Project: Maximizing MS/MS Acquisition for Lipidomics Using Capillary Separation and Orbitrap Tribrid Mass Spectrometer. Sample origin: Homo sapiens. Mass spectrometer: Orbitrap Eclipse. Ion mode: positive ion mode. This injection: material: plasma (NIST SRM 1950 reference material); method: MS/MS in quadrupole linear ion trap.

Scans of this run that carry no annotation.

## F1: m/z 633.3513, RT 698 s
216.0741 | 1.000
123.0761 | 0.516
419.1750 | 0.483
453.2080 | 0.299
202.0800 | 0.268
383.3231 | 0.253
597.4620 | 0.197
284.1850 | 0.133
533.2831 | 0.113
485.1490 | 0.113
84.1090 | 0.110
425.6880 | 0.108
567.3780 | 0.102
526.2781 | 0.101
571.1021 | 0.087
94.9950 | 0.084
335.3360 | 0.082
309.2381 | 0.082
437.0881 | 0.082
385.1631 | 0.076
432.5240 | 0.072
313.1720 | 0.069
99.0020 | 0.067
485.6671 | 0.066
138.9310 | 0.065
216.8450 | 0.065
81.0371 | 0.065
286.9321 | 0.064

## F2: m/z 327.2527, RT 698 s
99.0130 | 1.000
233.0560 | 0.214
175.0320 | 0.187
153.0060 | 0.134
57.0190 | 0.081
309.1660 | 0.067
251.0980 | 0.059
169.0040 | 0.058
95.0500 | 0.054
81.0080 | 0.050
123.0901 | 0.044
215.0070 | 0.042

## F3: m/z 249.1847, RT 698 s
81.0630 | 1.000
145.0040 | 0.627
101.0890 | 0.567
232.1311 | 0.563
56.9700 | 0.456
84.0820 | 0.431
202.0280 | 0.406
57.9380 | 0.362
79.0930 | 0.288
102.0360 | 0.267
204.1990 | 0.226
105.0440 | 0.209
58.9790 | 0.196
221.9891 | 0.191
190.1580 | 0.185
162.1340 | 0.182
94.9940 | 0.174
216.2340 | 0.161
54.9220 | 0.160
118.0520 | 0.158
109.1060 | 0.151
126.9680 | 0.150
96.0700 | 0.145
169.9890 | 0.143
88.0220 | 0.141
70.9790 | 0.137
135.1730 | 0.132
147.9361 | 0.131

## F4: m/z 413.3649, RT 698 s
133.1561 | 1.000
119.1151 | 0.938
301.1050 | 0.185
135.0350 | 0.153
85.0320 | 0.152
123.0680 | 0.146
83.0590 | 0.141
311.1991 | 0.138
56.9540 | 0.129
395.3000 | 0.122
202.2150 | 0.117
263.2201 | 0.109
111.0250 | 0.104
129.1150 | 0.104
151.1060 | 0.100
68.9590 | 0.100
81.0320 | 0.094
189.1700 | 0.087
100.9890 | 0.085
164.9650 | 0.085
105.0031 | 0.081
261.1301 | 0.072
84.0820 | 0.070
116.9950 | 0.068
237.1181 | 0.068
120.9811 | 0.067
335.2971 | 0.065
143.0460 | 0.063

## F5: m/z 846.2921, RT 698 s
119.0960 | 1.000
415.2680 | 0.319
135.1001 | 0.234
281.1220 | 0.082

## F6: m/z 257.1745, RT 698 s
108.0431 | 1.000
135.9190 | 0.786
95.1001 | 0.759
239.1420 | 0.526
109.1120 | 0.509
142.0770 | 0.467
123.0070 | 0.411
68.9600 | 0.395
121.9830 | 0.391
82.9300 | 0.389
81.0270 | 0.387
71.0140 | 0.339
120.9900 | 0.306
158.9530 | 0.275
99.0591 | 0.264
135.1280 | 0.260
97.0550 | 0.250
211.1631 | 0.245
187.1770 | 0.244
143.1161 | 0.236
131.1120 | 0.235
107.0490 | 0.231
201.0180 | 0.219
111.0891 | 0.207
168.9790 | 0.202
173.0291 | 0.190
215.1251 | 0.187
147.0360 | 0.185

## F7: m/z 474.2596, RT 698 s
59.0300 | 1.000
119.0380 | 0.797
123.0130 | 0.135
133.0201 | 0.130
202.0171 | 0.124
102.1150 | 0.107
211.0991 | 0.095
429.1100 | 0.081
126.9730 | 0.076
413.2180 | 0.071
229.2360 | 0.067
445.6941 | 0.066
441.0811 | 0.066
205.1651 | 0.061
151.0850 | 0.059
455.4051 | 0.058
137.0110 | 0.058
80.8850 | 0.057
183.9771 | 0.056
315.0461 | 0.052
399.3461 | 0.051
134.9560 | 0.050
409.1330 | 0.050
95.1300 | 0.049
397.2111 | 0.048
99.1041 | 0.047
455.0860 | 0.047
283.9491 | 0.047

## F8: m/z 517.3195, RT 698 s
103.0920 | 1.000
119.0741 | 0.807
120.1360 | 0.365
85.0510 | 0.308
202.0860 | 0.235
123.0611 | 0.196
416.2650 | 0.172
135.0320 | 0.160
285.0121 | 0.147
239.0111 | 0.114
216.0730 | 0.102
221.0580 | 0.098
86.0790 | 0.090
225.0170 | 0.085
485.3180 | 0.077
281.1180 | 0.076
385.2070 | 0.074
136.0640 | 0.071
284.0941 | 0.071
100.1190 | 0.069
471.1040 | 0.068
209.0700 | 0.062
450.4680 | 0.061
446.0130 | 0.058
469.1731 | 0.055
384.7201 | 0.053
133.1000 | 0.052
183.9850 | 0.047

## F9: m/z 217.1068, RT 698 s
95.0151 | 1.000
140.9921 | 0.359
76.9960 | 0.200
105.0281 | 0.159

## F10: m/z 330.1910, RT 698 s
91.0120 | 1.000
148.9870 | 0.608
123.0411 | 0.594
115.0561 | 0.552
98.9581 | 0.333
84.9620 | 0.267
223.0691 | 0.226
80.9631 | 0.222
57.0021 | 0.188
295.2140 | 0.157
267.1350 | 0.150
102.1291 | 0.117
74.0431 | 0.102
240.8830 | 0.101
249.0571 | 0.099
239.0910 | 0.093
277.2401 | 0.090
241.2641 | 0.085
72.0320 | 0.083
94.9551 | 0.082
100.0000 | 0.079
121.0600 | 0.072
183.1140 | 0.069
189.9170 | 0.068
220.9561 | 0.067
169.0550 | 0.065
253.1280 | 0.063
136.9360 | 0.063

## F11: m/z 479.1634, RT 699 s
479.1630 | 1.000
202.1320 | 0.534
123.0760 | 0.359
284.1780 | 0.307
284.7751 | 0.250
334.6730 | 0.240
102.1170 | 0.210
184.1080 | 0.204
372.1900 | 0.163
302.0460 | 0.161
384.8021 | 0.128
412.3730 | 0.114
298.0211 | 0.112
239.8600 | 0.109
228.0910 | 0.095
285.3250 | 0.087
81.0560 | 0.086
245.1430 | 0.079
223.1361 | 0.074
242.0821 | 0.073
148.9530 | 0.071
226.0811 | 0.069
224.9821 | 0.067
168.0021 | 0.066
145.0191 | 0.064
119.0760 | 0.062
300.8890 | 0.061
166.0780 | 0.061

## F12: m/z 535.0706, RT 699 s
299.0830 | 1.000
414.9450 | 0.312
122.0810 | 0.214
149.0710 | 0.177
280.9650 | 0.166
358.9230 | 0.112
503.0871 | 0.102
167.0630 | 0.085
239.0811 | 0.054
344.7210 | 0.052
284.9250 | 0.044
222.9731 | 0.044
345.0500 | 0.043
91.0130 | 0.040

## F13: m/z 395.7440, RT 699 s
202.2500 | 1.000
123.0261 | 0.953
143.0570 | 0.675
81.0090 | 0.655
284.8300 | 0.651
231.1380 | 0.505
232.0790 | 0.418
189.9100 | 0.320
84.0301 | 0.306
57.0690 | 0.296
245.0370 | 0.272
82.9660 | 0.263
350.1610 | 0.258
97.0381 | 0.258
201.9090 | 0.220
203.1780 | 0.199
384.7960 | 0.184
225.1630 | 0.183
234.2891 | 0.182
85.0441 | 0.170
102.0320 | 0.168
69.0110 | 0.154
193.0111 | 0.152
124.1131 | 0.149
292.7930 | 0.144
265.1390 | 0.137
284.2190 | 0.135
329.2290 | 0.135

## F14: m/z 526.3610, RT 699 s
526.3561 | 1.000
375.7121 | 0.218
102.0090 | 0.179
476.2690 | 0.169
202.0760 | 0.098
184.1640 | 0.087
334.8130 | 0.079
123.1450 | 0.077
325.6540 | 0.067
284.1940 | 0.056
402.1910 | 0.055
100.0800 | 0.049
98.9890 | 0.045
383.2251 | 0.038
508.1030 | 0.037
426.1971 | 0.034
298.0521 | 0.032
302.1930 | 0.031
84.9650 | 0.030
326.1790 | 0.029
84.0860 | 0.029
473.3160 | 0.028
193.1571 | 0.027
381.9451 | 0.024
112.0820 | 0.023
385.1241 | 0.023
486.3750 | 0.022
485.2851 | 0.021

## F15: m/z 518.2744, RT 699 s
102.1080 | 1.000
119.0581 | 0.390
61.8991 | 0.319
104.0750 | 0.300
120.0621 | 0.206
85.9590 | 0.121
240.1331 | 0.080
239.1270 | 0.075
123.0241 | 0.073
135.0621 | 0.073
472.2711 | 0.069
416.9671 | 0.066
121.0640 | 0.049
225.1000 | 0.048
483.2650 | 0.046
88.0840 | 0.046
445.3240 | 0.045
446.9390 | 0.044

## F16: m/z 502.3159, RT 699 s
90.0660 | 1.000
88.0680 | 0.804
119.1490 | 0.374
89.0131 | 0.305
120.1590 | 0.110
135.0780 | 0.107
72.0330 | 0.073
174.1040 | 0.064
121.1141 | 0.055
123.1040 | 0.054
133.0330 | 0.047
468.2440 | 0.040

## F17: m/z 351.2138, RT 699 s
102.1121 | 1.000
202.0140 | 0.926
123.0991 | 0.863
101.1080 | 0.751
143.1140 | 0.578
81.0460 | 0.558
193.0690 | 0.541
333.1120 | 0.470
184.2050 | 0.469
133.0870 | 0.350
119.0910 | 0.342
291.1230 | 0.329
57.0121 | 0.304
219.2021 | 0.273
171.1110 | 0.273
234.1471 | 0.234
144.9510 | 0.227
189.0480 | 0.224
85.0660 | 0.203
164.9480 | 0.182
187.1950 | 0.182
302.3220 | 0.181
245.2550 | 0.170
327.1060 | 0.169
83.9760 | 0.167
227.1530 | 0.159
285.2151 | 0.146
318.2390 | 0.144

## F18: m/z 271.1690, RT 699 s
158.9990 | 1.000
56.9711 | 0.582
95.0810 | 0.202
109.0920 | 0.200
69.0270 | 0.150
197.1181 | 0.133
123.0691 | 0.125
243.1110 | 0.119
142.0271 | 0.114
214.9270 | 0.108
97.0930 | 0.103
81.0001 | 0.096
71.0300 | 0.094
211.1360 | 0.088
104.9390 | 0.069
121.0780 | 0.069
106.9860 | 0.068
83.1140 | 0.063
169.0500 | 0.063
141.0001 | 0.063
253.0391 | 0.062
155.0800 | 0.061
146.9781 | 0.061
225.0040 | 0.060
229.0890 | 0.058
88.0800 | 0.055
54.9651 | 0.053
187.0080 | 0.051

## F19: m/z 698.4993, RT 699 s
225.0880 | 1.000
284.2940 | 0.916
221.0461 | 0.710
238.8570 | 0.690
299.0150 | 0.654
369.1130 | 0.650
295.0700 | 0.631
239.1720 | 0.557
149.0050 | 0.390
167.0511 | 0.359
355.0941 | 0.161
73.0570 | 0.131
313.0700 | 0.110
226.9330 | 0.105
102.0280 | 0.097
281.0191 | 0.086
498.2951 | 0.067
122.9930 | 0.057
119.0390 | 0.052
285.0710 | 0.050
91.0480 | 0.049
359.0161 | 0.046
267.0120 | 0.045

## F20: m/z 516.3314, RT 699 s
102.0551 | 1.000
119.0560 | 0.278
120.0680 | 0.105
85.0940 | 0.084
202.0381 | 0.065
416.2130 | 0.064

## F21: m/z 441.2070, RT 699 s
119.1060 | 1.000
99.0561 | 0.260
352.1251 | 0.094

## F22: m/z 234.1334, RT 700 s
217.0650 | 1.000
173.0450 | 0.932
155.1260 | 0.770
110.9770 | 0.491
83.1040 | 0.194
100.9970 | 0.138
54.9270 | 0.116
70.9711 | 0.115
216.1970 | 0.099
128.9810 | 0.089
89.0511 | 0.084
198.9951 | 0.083
57.0530 | 0.074
121.9740 | 0.059
206.1400 | 0.051
177.9521 | 0.051
58.9640 | 0.046
98.9471 | 0.044
174.1851 | 0.041
186.0130 | 0.041
147.0710 | 0.040
85.0221 | 0.040

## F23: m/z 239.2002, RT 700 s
221.1190 | 1.000
91.1131 | 0.649
104.9471 | 0.480
123.1491 | 0.279
72.9720 | 0.272
57.0160 | 0.263
109.0450 | 0.259
95.0670 | 0.203
193.0910 | 0.187
97.0751 | 0.183
69.0070 | 0.169
165.0730 | 0.166
119.0270 | 0.162
207.0411 | 0.161
81.1080 | 0.156
133.0130 | 0.137
55.0610 | 0.137
121.1420 | 0.131
161.0401 | 0.122
137.1400 | 0.106
107.0240 | 0.105
179.0350 | 0.102
66.9460 | 0.099
163.0491 | 0.095
183.2260 | 0.092
93.0200 | 0.090
151.0250 | 0.087
211.2641 | 0.078

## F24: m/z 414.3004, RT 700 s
118.9570 | 1.000
133.1280 | 0.278
129.1120 | 0.042

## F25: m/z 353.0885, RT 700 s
188.9991 | 1.000
164.9150 | 0.315
99.0640 | 0.205
220.9311 | 0.121
56.9610 | 0.117
133.0291 | 0.112
335.1890 | 0.108
202.1490 | 0.098
293.1960 | 0.092
307.0840 | 0.092
68.9021 | 0.091
195.0850 | 0.089
142.9940 | 0.083
123.0951 | 0.078
213.1770 | 0.077
95.0770 | 0.076
109.0740 | 0.069
83.0440 | 0.067
102.1300 | 0.065
251.1280 | 0.059
145.0670 | 0.057
81.0910 | 0.056
85.0390 | 0.054
300.2970 | 0.054
283.2361 | 0.052
275.2881 | 0.052
54.9260 | 0.050
150.9701 | 0.048

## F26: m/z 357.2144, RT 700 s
287.0360 | 1.000
72.9960 | 0.575
91.0471 | 0.566
123.1521 | 0.260
339.3120 | 0.214
202.0481 | 0.212
85.0020 | 0.185
95.0521 | 0.180
285.0480 | 0.177
216.1461 | 0.175
203.0811 | 0.172
297.1620 | 0.172
99.1010 | 0.168
143.0110 | 0.167
271.0050 | 0.162
183.9840 | 0.158
250.2150 | 0.155
81.0400 | 0.151
56.9190 | 0.148
74.8910 | 0.132
135.1540 | 0.121
283.3040 | 0.120
93.0831 | 0.119
175.0111 | 0.119
133.0160 | 0.116
149.0830 | 0.114
115.0550 | 0.112
159.1031 | 0.108

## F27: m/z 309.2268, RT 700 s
239.0400 | 1.000
221.0641 | 0.789
225.0560 | 0.426
73.0411 | 0.275
91.1290 | 0.195
56.9281 | 0.111
123.1100 | 0.079
293.0930 | 0.071
226.9560 | 0.069
83.0571 | 0.058
250.9920 | 0.056
69.0701 | 0.054
81.0620 | 0.049
84.9460 | 0.047
97.0080 | 0.045
161.1140 | 0.044
111.0051 | 0.041

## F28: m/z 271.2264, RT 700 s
195.1431 | 1.000
254.2250 | 0.418
255.1510 | 0.216
56.9400 | 0.140
108.9660 | 0.125
159.0190 | 0.102
57.9680 | 0.088
135.0101 | 0.079
104.0640 | 0.063
191.2320 | 0.063
68.9850 | 0.057
237.1880 | 0.056
149.1430 | 0.055
99.9901 | 0.055
160.0310 | 0.054
199.1161 | 0.054
137.1580 | 0.053
193.1480 | 0.050
123.0991 | 0.049
94.9350 | 0.049
167.0930 | 0.048
71.0100 | 0.048
82.9830 | 0.047
145.1261 | 0.046
230.0591 | 0.044
209.2470 | 0.044
96.9900 | 0.043

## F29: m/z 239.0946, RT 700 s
222.0360 | 1.000
91.0571 | 0.509
72.9821 | 0.368
111.0430 | 0.357
95.1011 | 0.352
212.1840 | 0.345
56.8970 | 0.270
105.0561 | 0.249
81.0050 | 0.215
128.0031 | 0.213
89.0531 | 0.205
103.1000 | 0.182
147.0281 | 0.173
82.0840 | 0.172
158.0290 | 0.167
71.0161 | 0.164
124.0690 | 0.157
109.0991 | 0.154
58.9160 | 0.154
107.0831 | 0.143
54.9600 | 0.137
69.0600 | 0.136
85.9970 | 0.129
96.9900 | 0.128
105.9620 | 0.127
100.0060 | 0.115
208.0610 | 0.114
222.8211 | 0.113

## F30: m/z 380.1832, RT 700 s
136.0480 | 1.000
264.2921 | 0.170
124.1410 | 0.147
320.1090 | 0.118
362.1421 | 0.110
250.9730 | 0.089
81.0691 | 0.086
145.1450 | 0.079
238.9900 | 0.073
284.0910 | 0.059
161.9570 | 0.057
109.0580 | 0.056
345.1670 | 0.056
218.1270 | 0.055
174.9520 | 0.055
85.0040 | 0.050
57.0570 | 0.044
292.1521 | 0.042
101.0690 | 0.041
